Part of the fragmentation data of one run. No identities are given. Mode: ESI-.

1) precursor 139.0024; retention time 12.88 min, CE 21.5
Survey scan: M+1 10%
strong (>30%): 139.0032 111.0074
medium (5-30%): 129.0127 104.9026 102.1357 68.0707

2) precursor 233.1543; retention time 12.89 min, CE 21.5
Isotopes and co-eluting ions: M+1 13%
strong (>30%): 233.1537
weak (<5%): 159.0648 123.0134 83.0491 74.9056

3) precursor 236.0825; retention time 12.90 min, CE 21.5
strong (>30%): 178.0399 176.0243 103.9188
medium (5-30%): 236.0839 174.0091 91.9301

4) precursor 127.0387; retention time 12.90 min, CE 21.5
strong (>30%): 127.0389 83.0487 71.0117
medium (5-30%): 73.9058

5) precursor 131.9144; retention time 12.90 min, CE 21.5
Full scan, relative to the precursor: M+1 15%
strong (>30%): 115.9193
medium (5-30%): 99.9243 70.1033
weak (<5%): 100.9321

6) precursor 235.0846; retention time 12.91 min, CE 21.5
strong (>30%): 188.8072 173.0102 146.9589 145.0155 106.9269 103.9187 102.9320 70.9431
medium (5-30%): 188.8233 97.1358 90.9316

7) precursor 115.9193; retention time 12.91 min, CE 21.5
strong (>30%): 115.9193
medium (5-30%): 99.9243

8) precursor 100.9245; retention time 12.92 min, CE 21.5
strong (>30%): 100.9245
weak (<5%): 83.9290 57.0331

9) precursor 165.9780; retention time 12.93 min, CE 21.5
strong (>30%): 165.9779
weak (<5%): 102.0976 71.0453

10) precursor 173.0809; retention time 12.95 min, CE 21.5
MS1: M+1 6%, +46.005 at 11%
strong (>30%): 173.0808 111.0801
medium (5-30%): 115.9192 59.0122
weak (<5%): 129.8777 129.0901 127.1119 116.9269 93.0484

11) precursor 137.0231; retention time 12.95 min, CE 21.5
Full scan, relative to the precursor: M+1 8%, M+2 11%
strong (>30%): 137.0230 93.0331
medium (5-30%): 109.0280 108.0201

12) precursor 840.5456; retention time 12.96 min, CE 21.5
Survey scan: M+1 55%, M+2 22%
strong (>30%): 112.9841
medium (5-30%): 68.9942
weak (<5%): 618.2891 584.4440 407.0990 322.9679 192.8841 113.0229

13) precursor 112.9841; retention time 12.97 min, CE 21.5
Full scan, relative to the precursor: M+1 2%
strong (>30%): 68.9942
medium (5-30%): 112.9841
weak (<5%): 59.0487

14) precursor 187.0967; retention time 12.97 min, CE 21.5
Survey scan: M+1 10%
strong (>30%): 187.0967 125.0958
medium (5-30%): 159.8926 158.8914 143.8975 142.8967
weak (<5%): 184.7990 169.0853 143.0703 126.0994 63.9395

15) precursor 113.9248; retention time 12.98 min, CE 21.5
strong (>30%): 113.9248 69.9975 68.9942
medium (5-30%): 97.9299

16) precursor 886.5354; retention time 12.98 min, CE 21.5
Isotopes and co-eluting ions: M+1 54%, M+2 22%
strong (>30%): 158.9743 115.9193
medium (5-30%): 100.9321
weak (<5%): 817.3466 579.1942 578.2000 553.0980 494.7025 390.8093 277.7312 251.9592 199.9484 116.9275 109.8977

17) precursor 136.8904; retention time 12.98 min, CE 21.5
strong (>30%): 136.8904
medium (5-30%): 93.0330

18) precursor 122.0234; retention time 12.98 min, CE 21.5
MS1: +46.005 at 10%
strong (>30%): 122.0234 94.0285
medium (5-30%): 109.1379
weak (<5%): 93.9860 75.0360

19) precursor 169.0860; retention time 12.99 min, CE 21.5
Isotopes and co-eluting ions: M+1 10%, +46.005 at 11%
strong (>30%): 169.0858 125.0957
medium (5-30%): 125.0597 97.0646 71.0487
weak (<5%): 123.0801

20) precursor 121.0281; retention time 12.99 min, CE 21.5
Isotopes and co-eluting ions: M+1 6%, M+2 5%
strong (>30%): 121.0281
medium (5-30%): 94.0284
weak (<5%): 96.0110 81.8886 51.0006

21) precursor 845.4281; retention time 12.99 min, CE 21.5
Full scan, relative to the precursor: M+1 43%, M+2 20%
strong (>30%): 845.4271
medium (5-30%): 827.4172 754.3852 93.9394
weak (<5%): 809.4031 797.4083 571.1775 435.1232 252.9216 236.9256 172.9537 116.9273 115.9192 93.9330

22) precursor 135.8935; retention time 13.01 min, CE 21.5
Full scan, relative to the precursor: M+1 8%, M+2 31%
strong (>30%): 135.8934
medium (5-30%): 70.7822 70.7780
weak (<5%): 118.2084 95.0689 82.3211 79.1506

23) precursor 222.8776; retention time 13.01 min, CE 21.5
strong (>30%): 190.8876 68.8810
medium (5-30%): 162.8920 161.8847 146.8974 129.0178 68.8852
weak (<5%): 202.0032 187.1613 184.9290 177.0397 159.0280

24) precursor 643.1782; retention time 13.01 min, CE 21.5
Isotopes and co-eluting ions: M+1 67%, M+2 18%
strong (>30%): 158.9746 115.9193 70.0984
medium (5-30%): 383.7124 196.9722 124.1553 100.9323

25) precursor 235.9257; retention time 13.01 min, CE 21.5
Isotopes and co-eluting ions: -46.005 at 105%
strong (>30%): 178.0402 176.0238 174.0087
medium (5-30%): 163.0726 91.9299

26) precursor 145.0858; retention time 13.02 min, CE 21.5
strong (>30%): 115.9193 100.9321
medium (5-30%): 145.0855 116.9192 101.0592 99.0803 83.0488
weak (<5%): 116.9272 101.9323 99.9241 85.9842

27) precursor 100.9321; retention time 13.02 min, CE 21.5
strong (>30%): 100.9321 100.9245 99.9243
weak (<5%): 101.0229

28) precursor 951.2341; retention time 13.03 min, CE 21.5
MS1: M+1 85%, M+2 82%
strong (>30%): 239.0587 223.0278 165.0398 91.0205
medium (5-30%): 313.0818 297.0468 149.0085 74.9890
weak (<5%): 561.2898 383.7943 246.2668 143.0187

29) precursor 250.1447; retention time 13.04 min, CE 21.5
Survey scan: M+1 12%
strong (>30%): 250.1446
medium (5-30%): 134.9858
weak (<5%): 196.0090 103.9189

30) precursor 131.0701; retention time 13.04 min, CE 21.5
strong (>30%): 131.0702 113.9248 87.0437 85.0644
medium (5-30%): 113.0228 99.9244

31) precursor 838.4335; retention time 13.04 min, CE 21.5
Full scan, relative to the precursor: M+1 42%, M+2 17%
strong (>30%): 838.4323 778.3899
medium (5-30%): 820.4184 415.2264 279.2341 196.8957 141.9586
weak (<5%): 558.1966 547.6292 443.7128 371.2916 211.1784 178.8838 83.8845

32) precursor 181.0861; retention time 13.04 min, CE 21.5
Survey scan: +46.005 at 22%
strong (>30%): 181.0859 139.0750 137.0593 136.9826
medium (5-30%): 143.9230 66.0319

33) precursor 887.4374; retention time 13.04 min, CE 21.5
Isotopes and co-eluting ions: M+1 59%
strong (>30%): 795.4235 579.2010
medium (5-30%): 578.2003 535.2104 533.1990 270.9649 206.1264 196.0375
weak (<5%): 109.0960

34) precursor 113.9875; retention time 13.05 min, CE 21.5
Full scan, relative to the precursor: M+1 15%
strong (>30%): 69.9976 68.9942
medium (5-30%): 113.9878 97.9297 68.0125

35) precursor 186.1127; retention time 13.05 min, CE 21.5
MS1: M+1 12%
strong (>30%): 186.1126 125.0958
medium (5-30%): 158.8918 142.8971
weak (<5%): 142.0935

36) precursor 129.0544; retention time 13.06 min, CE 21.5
strong (>30%): 129.0540 101.0231 85.0279

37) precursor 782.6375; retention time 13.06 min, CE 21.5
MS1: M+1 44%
strong (>30%): 722.6164
weak (<5%): 722.4808 168.0418

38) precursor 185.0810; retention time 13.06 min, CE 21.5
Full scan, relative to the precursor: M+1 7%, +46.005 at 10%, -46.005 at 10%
strong (>30%): 185.0811 156.8935 141.0909
medium (5-30%): 140.8986 125.0956 123.0803 97.0644 86.0234

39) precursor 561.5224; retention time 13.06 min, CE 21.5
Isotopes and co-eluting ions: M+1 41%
strong (>30%): 515.5162 71.0113
medium (5-30%): 443.0296 402.0759 216.1011

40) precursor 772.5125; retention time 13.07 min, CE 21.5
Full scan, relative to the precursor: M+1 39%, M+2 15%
strong (>30%): 772.5150 279.2327
medium (5-30%): 734.9977 726.5520 493.8573 241.2176 219.2220
weak (<5%): 352.6500 150.1636

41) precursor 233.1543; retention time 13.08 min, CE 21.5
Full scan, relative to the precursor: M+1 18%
strong (>30%): 233.1539
weak (<5%): 219.0251 159.0654 121.9044

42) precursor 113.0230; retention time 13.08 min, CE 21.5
strong (>30%): 68.9942
weak (<5%): 59.0487

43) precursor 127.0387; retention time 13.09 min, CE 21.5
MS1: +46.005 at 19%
strong (>30%): 127.0391 83.0487 71.0132
medium (5-30%): 100.9960 80.9909

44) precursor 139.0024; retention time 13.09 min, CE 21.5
strong (>30%): 139.0026 111.0074
medium (5-30%): 96.9583 62.0806 51.0799

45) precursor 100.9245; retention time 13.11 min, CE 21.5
strong (>30%): 100.9245
weak (<5%): 53.0264

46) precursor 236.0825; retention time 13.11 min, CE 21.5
strong (>30%): 236.0832 178.0399 176.0244
medium (5-30%): 185.0494 179.9986 174.0085 160.8092 113.0793 103.9186 101.8922 91.9299

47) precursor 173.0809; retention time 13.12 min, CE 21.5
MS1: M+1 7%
strong (>30%): 173.0809 111.0801
medium (5-30%): 129.0903 59.0122
weak (<5%): 116.9269 75.0075 59.9252

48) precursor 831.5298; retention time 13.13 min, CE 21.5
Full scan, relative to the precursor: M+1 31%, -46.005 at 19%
strong (>30%): 831.5304
weak (<5%): 731.2429 359.8378 330.9109 233.0060 219.2683 145.1408 86.8937 83.0878 72.0545

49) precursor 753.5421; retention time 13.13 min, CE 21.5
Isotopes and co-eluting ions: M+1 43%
strong (>30%): 753.5406 666.5099 377.2096
medium (5-30%): 424.2849 395.2216 288.2918 279.2329 241.2178 152.9944 78.9575 74.0584
weak (<5%): 293.7961 280.2361 261.2935

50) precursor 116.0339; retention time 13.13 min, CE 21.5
strong (>30%): 99.9243
medium (5-30%): 100.9245 73.0279

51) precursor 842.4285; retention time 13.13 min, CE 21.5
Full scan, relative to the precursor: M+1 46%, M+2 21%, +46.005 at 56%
strong (>30%): 842.4272
medium (5-30%): 824.4199 492.3645 142.1767
weak (<5%): 165.0751 107.9565 70.9324 61.9784

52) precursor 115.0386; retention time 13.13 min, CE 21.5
strong (>30%): 99.9243
medium (5-30%): 97.9298 68.9944
weak (<5%): 101.1020

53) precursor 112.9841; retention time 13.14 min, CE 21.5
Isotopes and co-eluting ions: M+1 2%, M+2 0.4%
strong (>30%): 68.9942
medium (5-30%): 112.9842

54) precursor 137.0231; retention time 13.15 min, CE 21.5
strong (>30%): 137.0230 93.0331
medium (5-30%): 135.0766 111.1102 93.0382 54.0028

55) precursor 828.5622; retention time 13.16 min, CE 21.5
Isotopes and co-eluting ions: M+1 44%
strong (>30%): 828.5622
medium (5-30%): 377.2100 112.9842 92.0654
weak (<5%): 768.5474 673.5912 539.2632 424.2870 297.0407 288.2922 279.2334 241.2159 241.0121 168.1488

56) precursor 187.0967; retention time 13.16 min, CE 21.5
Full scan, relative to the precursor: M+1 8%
strong (>30%): 187.0968 125.0958
weak (<5%): 169.0859 159.8927 158.8918 143.8980 143.1066 143.0703 142.8971 126.0991 115.9194 99.9240 71.0135 59.0123

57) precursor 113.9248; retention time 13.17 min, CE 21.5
strong (>30%): 113.9249 69.9976 68.9942
medium (5-30%): 97.9298
weak (<5%): 59.0486

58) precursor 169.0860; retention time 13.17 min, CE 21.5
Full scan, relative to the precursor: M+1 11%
strong (>30%): 169.0859 125.0959
medium (5-30%): 97.0644 71.0486
weak (<5%): 165.1453 125.0592 83.0485 81.1037 76.8821

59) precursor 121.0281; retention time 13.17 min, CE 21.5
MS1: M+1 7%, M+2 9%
strong (>30%): 121.0281
medium (5-30%): 94.0283
weak (<5%): 103.8885 102.0409 89.9655 83.8738

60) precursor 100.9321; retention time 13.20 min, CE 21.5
strong (>30%): 100.9321 99.9243
medium (5-30%): 100.9246
weak (<5%): 101.0230

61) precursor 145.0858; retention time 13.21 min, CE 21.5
strong (>30%): 115.9193 100.9321
medium (5-30%): 116.9195 101.0594 83.0487
weak (<5%): 145.0855 116.9273 101.9321 99.9242 99.0801

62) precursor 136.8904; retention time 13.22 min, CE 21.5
strong (>30%): 136.8904 70.0993
medium (5-30%): 93.0329 70.0952
weak (<5%): 94.1208

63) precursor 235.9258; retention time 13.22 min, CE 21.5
strong (>30%): 178.0400 176.0241
medium (5-30%): 174.0082 135.9921 103.9191 91.9297

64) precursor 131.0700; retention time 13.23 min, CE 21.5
strong (>30%): 131.0702 113.9248 87.0436
medium (5-30%): 99.9243 85.0643

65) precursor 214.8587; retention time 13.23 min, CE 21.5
strong (>30%): 214.8588
medium (5-30%): 197.8561 182.8582 107.0168 59.0123

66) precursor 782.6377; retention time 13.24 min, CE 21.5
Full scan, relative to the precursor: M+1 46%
strong (>30%): 722.6165
weak (<5%): 723.6304 168.0422

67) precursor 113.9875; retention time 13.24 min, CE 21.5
strong (>30%): 69.9975 68.9942
medium (5-30%): 113.9878 97.9297
weak (<5%): 52.9624

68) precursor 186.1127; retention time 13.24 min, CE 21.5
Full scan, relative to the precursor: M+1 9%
strong (>30%): 186.1126 125.0958
medium (5-30%): 158.8915 142.8968
weak (<5%): 169.0864

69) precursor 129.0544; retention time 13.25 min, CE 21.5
strong (>30%): 129.0544 99.9243 85.0279

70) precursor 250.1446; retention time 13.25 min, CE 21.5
strong (>30%): 250.1445
medium (5-30%): 134.9859
weak (<5%): 148.0645 103.9186 85.9171 74.9122 61.8930

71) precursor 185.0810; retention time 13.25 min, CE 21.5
strong (>30%): 185.0811 156.8938 141.0909 140.8987 125.0956
medium (5-30%): 141.1009 141.0544 123.0802 88.8909 81.0024

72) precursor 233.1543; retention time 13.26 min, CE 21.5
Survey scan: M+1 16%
strong (>30%): 233.1538
weak (<5%): 203.1763 193.0666 188.9420 159.0638 116.9195 99.0024 83.0487

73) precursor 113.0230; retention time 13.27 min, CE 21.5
strong (>30%): 68.9942
weak (<5%): 59.0487

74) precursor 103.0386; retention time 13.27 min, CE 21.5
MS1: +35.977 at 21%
strong (>30%): 103.0384 57.0332
medium (5-30%): 99.9247 59.0486

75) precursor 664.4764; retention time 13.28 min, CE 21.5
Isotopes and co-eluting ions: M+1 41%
strong (>30%): 112.9842
medium (5-30%): 68.9942
weak (<5%): 611.9645 276.3339 219.0865 158.0093

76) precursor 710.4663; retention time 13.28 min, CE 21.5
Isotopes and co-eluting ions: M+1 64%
strong (>30%): 158.9743 115.9193
medium (5-30%): 100.9320
weak (<5%): 551.0181 543.6058 440.8528 156.9802 121.0234 116.0778

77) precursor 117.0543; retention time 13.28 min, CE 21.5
strong (>30%): 99.9242
medium (5-30%): 100.9244 73.0280

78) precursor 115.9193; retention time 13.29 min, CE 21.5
strong (>30%): 115.9193
medium (5-30%): 99.9243

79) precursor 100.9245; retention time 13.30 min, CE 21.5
strong (>30%): 100.9246 68.9229
medium (5-30%): 68.9188
weak (<5%): 67.9580

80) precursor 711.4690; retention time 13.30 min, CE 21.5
strong (>30%): 277.2171 159.9747 158.9743 115.9191
medium (5-30%): 279.2324 255.2326 116.9194 101.9322 100.9322
weak (<5%): 186.0519 163.8666

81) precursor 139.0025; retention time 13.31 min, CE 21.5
strong (>30%): 139.0027 111.0072
medium (5-30%): 98.0844 59.0899

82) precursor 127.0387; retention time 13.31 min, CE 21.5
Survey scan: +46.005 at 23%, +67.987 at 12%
strong (>30%): 83.0487 70.0987
medium (5-30%): 127.0388 81.8851 70.0946

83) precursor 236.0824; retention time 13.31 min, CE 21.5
strong (>30%): 178.0397 176.0244
medium (5-30%): 236.0828 174.0086 135.9925 103.9190 91.9298

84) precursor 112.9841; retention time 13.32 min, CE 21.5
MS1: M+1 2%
strong (>30%): 68.9942
medium (5-30%): 112.9842
weak (<5%): 59.0487

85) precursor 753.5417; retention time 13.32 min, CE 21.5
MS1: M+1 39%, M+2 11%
strong (>30%): 666.5096 377.2097
medium (5-30%): 753.5416 424.2849 395.2205 288.2929 241.2169 152.9947 78.9575 74.0588
weak (<5%): 442.2957 277.2170 96.9682 74.0542

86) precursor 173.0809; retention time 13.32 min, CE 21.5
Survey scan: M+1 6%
strong (>30%): 173.0810 111.0801
medium (5-30%): 129.0905 116.9272 99.9240 59.0122
weak (<5%): 145.0863 129.0542 127.1107 115.9192 112.0835 60.0875

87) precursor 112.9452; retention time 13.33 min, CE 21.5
strong (>30%): 68.9942
weak (<5%): 59.0487

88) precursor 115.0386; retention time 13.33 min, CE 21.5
strong (>30%): 99.9243 68.9942
medium (5-30%): 115.0385 98.0234 97.9298

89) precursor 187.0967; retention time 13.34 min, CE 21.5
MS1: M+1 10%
strong (>30%): 187.0967 125.0958
medium (5-30%): 159.8927 158.8914 143.8977 71.0141
weak (<5%): 169.0860 142.8967 126.0992 125.0596 99.9242 59.0123

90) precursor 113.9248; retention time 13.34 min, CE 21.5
strong (>30%): 113.9248 69.9975 68.9942
medium (5-30%): 97.9298
weak (<5%): 59.0488

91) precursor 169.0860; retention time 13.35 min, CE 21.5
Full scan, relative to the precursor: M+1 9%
strong (>30%): 169.0859 125.0958
medium (5-30%): 125.0596 97.0644 71.0487
weak (<5%): 141.0904 123.0803 83.0485 51.9785

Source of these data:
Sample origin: Solanum lycopersicum
Instrument: Thermo Q Exactive Plus Orbitrap
Study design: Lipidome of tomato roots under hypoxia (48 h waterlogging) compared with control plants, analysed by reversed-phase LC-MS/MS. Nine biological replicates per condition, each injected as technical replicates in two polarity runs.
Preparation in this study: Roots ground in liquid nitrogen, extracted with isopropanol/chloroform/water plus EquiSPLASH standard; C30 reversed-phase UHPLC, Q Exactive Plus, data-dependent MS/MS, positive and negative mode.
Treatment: control (no waterlogging)
Extract: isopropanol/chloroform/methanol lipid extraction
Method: C30 reversed phase, negative mode
Strain: Moneymaker
Material: roots
Data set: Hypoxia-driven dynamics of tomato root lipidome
